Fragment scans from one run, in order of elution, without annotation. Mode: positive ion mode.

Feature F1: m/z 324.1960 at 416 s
140.100 ... 5 | 196.116 ... 5 | 198.139 ... 5 | 214.125 ... 5 |
221.109 ... 5 | 254.161 ... 5 | 289.182 ... 6 | 307.172 ... 7 |
310.196 ... 7 | 324.197 ... 100

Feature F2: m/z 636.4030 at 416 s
154.120 ... 8 | 285.210 ... 14 | 324.194 ... 76 | 324.694 ... 54 |
325.198 ... 23 | 466.282 ... 9 | 565.340 ... 9 | 633.377 ... 20 |
634.388 ... 9 | 636.396 ... 100

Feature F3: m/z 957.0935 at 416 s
285.211 ... 2 | 644.393 ... 100 | 644.892 ... 91 | 645.397 ... 36 |
645.897 ... 13 | 646.387 ... 6 | 646.841 ... 2 | 646.901 ... 4 |
647.380 ... 4 | 647.892 ... 3

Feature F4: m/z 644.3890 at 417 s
285.217 ... 14 | 332.184 ... 28 | 332.686 ... 17 | 335.200 ... 14 |
462.258 ... 22 | 534.315 ... 21 | 575.343 ... 100 | 576.346 ... 20 |
625.417 ... 17 | 644.393 ... 100

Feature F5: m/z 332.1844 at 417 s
154.053 ... 14 | 237.092 ... 10 | 273.092 ... 8 | 297.132 ... 8 |
305.147 ... 9 | 307.173 ... 14 | 308.180 ... 9 | 323.162 ... 7 |
325.184 ... 12 | 332.181 ... 100

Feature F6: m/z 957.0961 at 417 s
644.390 ... 100 | 644.894 ... 85 | 645.394 ... 42 | 645.897 ... 11 |
646.394 ... 8 | 646.883 ... 2 | 647.402 ... 4 | 648.406 ... 2 |
663.374 ... 2 | 957.101 ... 8

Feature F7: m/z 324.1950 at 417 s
154.127 ... 6 | 166.963 ... 6 | 182.112 ... 6 | 196.114 ... 6 |
214.128 ... 9 | 239.127 ... 7 | 257.104 ... 8 | 293.175 ... 12 |
311.199 ... 6 | 324.197 ... 100

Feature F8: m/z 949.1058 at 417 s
324.196 ... 25 | 324.694 ... 8 | 325.203 ... 7 | 636.404 ... 100 |
636.906 ... 98 | 637.400 ... 64 | 637.906 ... 25 | 638.415 ... 13 |
647.384 ... 6 | 949.112 ... 19

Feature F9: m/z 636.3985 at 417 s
214.142 ... 9 | 285.217 ... 11 | 324.195 ... 58 | 324.699 ... 39 |
325.194 ... 22 | 466.279 ... 11 | 633.371 ... 25 | 634.335 ... 13 |
634.391 ... 18 | 636.401 ... 100

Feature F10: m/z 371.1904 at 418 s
307.168 ... 11 | 325.181 ... 10 | 332.188 ... 100 | 332.684 ... 35 |
333.190 ... 11 | 341.191 ... 96 | 341.694 ... 32 | 342.191 ... 6 |
351.158 ... 18 | 369.174 ... 24

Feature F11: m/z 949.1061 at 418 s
324.191 ... 25 | 324.693 ... 13 | 325.195 ... 7 | 636.404 ... 100 |
636.903 ... 86 | 637.409 ... 66 | 637.904 ... 26 | 638.410 ... 10 |
647.392 ... 6 | 949.108 ... 18

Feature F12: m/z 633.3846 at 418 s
235.093 ... 13 | 324.196 ... 38 | 324.705 ... 22 | 325.193 ... 26 |
353.191 ... 19 | 448.249 ... 14 | 466.269 ... 13 | 561.279 ... 25 |
561.320 ... 19 | 633.384 ... 100

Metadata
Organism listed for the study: Fungi
Acquired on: maXis
Study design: A collection of fungal isolates from varied environments profiled by LC-MS on a maXis instrument for the GNPS platform.
Method: maXis
Title: Fungi Collection
